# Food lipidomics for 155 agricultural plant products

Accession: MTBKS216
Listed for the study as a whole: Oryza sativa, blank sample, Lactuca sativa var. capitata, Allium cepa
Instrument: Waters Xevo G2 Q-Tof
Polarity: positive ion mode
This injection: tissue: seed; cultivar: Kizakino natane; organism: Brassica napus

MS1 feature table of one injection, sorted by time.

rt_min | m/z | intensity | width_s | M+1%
2.54 | 337.2927 | 3.7e2 | 3 | -
2.54 | 267.1467 | 4.0e2 | 1 | -
2.54 | 556.3911 | 3.8e2 | 3 | -
2.55 | 570.4672 | 4.3e2 | 2 | -
2.55 | 156.1129 | 3.7e2 | 6 | -
2.55 | 135.1042 | 3.4e2 | 4 | -
2.55 | 336.3233 | 1.4e3 | 4 | -
2.55 | 355.3395 | 5.0e2 | 3 | -
2.55 | 212.2000 | 4.2e2 | 1 | -
2.56 | 282.2795 | 1.2e3 | 3 | -
2.56 | 331.2831 | 1.1e3 | 2 | -
2.56 | 353.2658 | 1.2e3 | 1 | -
2.56 | 283.2680 | 7.2e2 | 3 | -
2.56 | 460.3651 | 3.5e2 | 2 | -
2.56 | 164.9571 | 3.5e2 | 4 | -
2.56 | 139.0419 | 7.3e2 | 2 | -
2.56 | 252.1886 | 3.4e2 | 2 | -
2.57 | 171.1334 | 5.1e2 | 3 | -
2.57 | 185.1231 | 3.7e2 | 3 | -
2.57 | 199.1768 | 3.4e2 | 2 | -
2.58 | 352.3213 | 4.2e2 | 4 | -
2.58 | 384.3483 | 3.4e2 | 2 | -
2.58 | 187.1278 | 5.3e2 | 2 | -
2.58 | 226.1769 | 4.8e2 | 1 | -
2.59 | 129.1025 | 1.2e3 | 15 | -
2.59 | 272.2786 | 3.4e2 | 5 | -
2.59 | 433.2963 | 5.9e2 | 2 | -
2.59 | 267.1386 | 4.8e2 | 2 | -
2.59 | 327.2968 | 4.0e2 | 2 | -
2.60 | 419.3124 | 4.8e2 | 2 | -
2.60 | 313.2712 | 3.7e2 | 2 | -
2.60 | 234.0546 | 3.6e2 | 3 | -
2.60 | 179.0721 | 4.6e2 | 3 | -
2.61 | 566.3773 | 5.9e2 | 3 | -
2.61 | 346.3009 | 3.7e2 | 2 | -
2.61 | 303.2859 | 4.1e2 | 3 | -
2.62 | 151.0994 | 5.1e2 | 2 | -
2.62 | 127.1106 | 4.9e2 | 4 | -
2.62 | 303.2925 | 3.7e2 | 2 | -
2.63 | 121.1221 | 8.7e2 | 4 | -
2.64 | 111.0944 | 5.4e2 | 3 | -
2.64 | 381.2989 | 5.2e2 | 2 | -
2.64 | 346.2872 | 4.7e2 | 3 | -
2.64 | 195.1264 | 4.7e2 | 3 | -
2.65 | 271.2746 | 1.6e3 | 7 | -
2.65 | 251.1849 | 8.5e2 | 3 | -
2.65 | 284.2986 | 5.7e2 | 4 | -
2.65 | 114.0933 | 5.3e2 | 5 | -
2.65 | 171.1235 | 5.0e2 | 1 | -
2.65 | 179.0681 | 4.0e2 | 2 | -
2.65 | 363.3112 | 1.5e3 | 4 | -
2.66 | 419.2988 | 3.3e2 | 2 | -
2.67 | 352.3180 | 1.6e3 | 3 | -
2.67 | 719.6000 | 8.1e2 | 2 | 51
2.67 | 283.2652 | 6.9e2 | 6 | -
2.67 | 102.0970 | 3.6e2 | 1 | -
2.67 | 303.2885 | 3.3e2 | 3 | -
2.67 | 205.0857 | 3.3e2 | 3 | -
2.67 | 340.2887 | 7.6e2 | 3 | -
2.67 | 392.2836 | 6.9e2 | 3 | -
2.67 | 460.3621 | 6.3e2 | 3 | -
2.67 | 359.3117 | 5.7e2 | 2 | -
2.67 | 364.3116 | 4.1e2 | 2 | -
2.68 | 395.2576 | 1.8e3 | 3 | -
2.68 | 524.3927 | 4.9e2 | 2 | -
2.68 | 430.3581 | 6.6e2 | 1 | -
2.68 | 272.2756 | 4.0e2 | 3 | -
2.69 | 251.1878 | 8.7e2 | 3 | -
2.69 | 413.2654 | 6.3e2 | 3 | -
2.69 | 270.2824 | 4.5e2 | 1 | -
2.70 | 129.1074 | 4.4e2 | 2 | -
2.70 | 145.9856 | 3.9e2 | 3 | -
2.70 | 346.2768 | 3.9e2 | 2 | -
2.71 | 135.1023 | 4.9e2 | 2 | -
2.71 | 251.1808 | 6.8e2 | 2 | -
2.71 | 283.2602 | 6.1e2 | 4 | -
2.71 | 187.1289 | 4.0e2 | 5 | -
2.71 | 156.1148 | 6.0e2 | 2 | -
2.71 | 199.1640 | 5.7e2 | 2 | -
2.72 | 195.1239 | 4.3e2 | 3 | -
2.72 | 237.1843 | 3.7e2 | 2 | -
2.72 | 371.3052 | 3.8e2 | 2 | -
2.73 | 385.3503 | 4.6e2 | 4 | -
2.73 | 405.2600 | 4.1e2 | 5 | -
2.73 | 271.2747 | 1.7e3 | 5 | -
2.73 | 394.2115 | 1.1e3 | 3 | -
2.73 | 420.3217 | 8.0e2 | 1 | -
2.73 | 194.1177 | 4.1e2 | 2 | -
2.73 | 151.1016 | 3.4e2 | 2 | -
2.74 | 151.0956 | 6.8e2 | 5 | -
2.74 | 389.1498 | 4.7e2 | 5 | -
2.74 | 447.1034 | 3.8e2 | 2 | -
2.74 | 309.2778 | 3.6e2 | 3 | -
2.74 | 433.3034 | 3.6e2 | 3 | -
2.74 | 338.3401 | 1.3e3 | 5 | -
2.74 | 387.1430 | 8.6e2 | 2 | -
2.74 | 237.1728 | 8.1e2 | 2 | -
2.74 | 256.2284 | 5.5e2 | 1 | -
2.74 | 102.0911 | 3.6e2 | 3 | -
2.74 | 460.3559 | 6.1e2 | 5 | 39
